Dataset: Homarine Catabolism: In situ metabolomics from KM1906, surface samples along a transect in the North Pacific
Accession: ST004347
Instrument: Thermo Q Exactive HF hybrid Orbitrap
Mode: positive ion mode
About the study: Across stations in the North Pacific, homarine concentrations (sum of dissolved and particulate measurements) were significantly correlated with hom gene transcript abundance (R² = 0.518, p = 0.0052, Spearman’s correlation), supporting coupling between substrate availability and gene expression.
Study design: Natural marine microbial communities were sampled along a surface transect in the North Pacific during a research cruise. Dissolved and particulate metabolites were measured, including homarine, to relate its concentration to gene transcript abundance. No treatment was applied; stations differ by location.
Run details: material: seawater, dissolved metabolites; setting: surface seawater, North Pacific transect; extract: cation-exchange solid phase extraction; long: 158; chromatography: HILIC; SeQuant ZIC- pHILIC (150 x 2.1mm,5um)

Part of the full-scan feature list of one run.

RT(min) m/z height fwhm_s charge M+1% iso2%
6.18 155.082 3.0e4 46 - - -
6.18 126.055 2.1e4 37 - - -
6.18 261.144 2.0e4 27 - - -
6.18 258.930 1.8e4 22 - - -
6.18 358.234 1.8e4 21 - - -
6.18 133.064 1.6e4 13 - - -
6.18 127.075 1.5e4 32 - - -
6.18 399.251 1.4e4 9 - - -
6.20 424.264 4.7e4 395 1 37 -
6.20 352.047 2.6e4 32 - - -
6.21 140.959 6.9e4 31 - - -
6.21 339.088 1.8e4 51 - - -
6.21 399.892 1.8e4 50 - - -
6.21 168.158 1.5e4 15 - - -
6.21 202.144 1.5e4 39 - - -
6.23 180.952 2.2e4 25 - - -
6.23 114.105 1.9e4 78 - - -
6.24 227.293 1.9e4 40 - - -
6.24 194.998 1.6e4 10 - - -
6.24 318.301 1.5e4 24 - - -
6.26 126.066 1.8e4 22 - - -
6.28 183.169 2.1e4 50 - - -
6.28 268.155 1.6e4 57 - - -
6.28 142.004 1.5e4 36 - - -
6.32 193.134 2.9e4 84 - - -
6.32 297.041 1.9e4 24 - - -
6.32 228.123 1.9e4 14 - - -
6.32 182.104 1.8e4 32 - - -
6.32 338.057 1.7e4 10 - - -
6.32 259.170 1.6e4 16 - - -
6.34 141.114 8.3e4 23 - - -
6.34 288.113 1.7e4 8 - - -
6.34 249.174 1.5e4 12 - - -
6.35 242.223 1.9e4 8 - - -
6.35 222.149 1.5e4 15 - - -
6.37 200.968 1.7e4 33 - - -
6.38 234.134 1.6e4 36 - - -
6.38 166.144 1.5e4 7 - - -
6.38 288.254 1.5e4 24 - - -
6.40 132.121 1.6e4 49 - - -
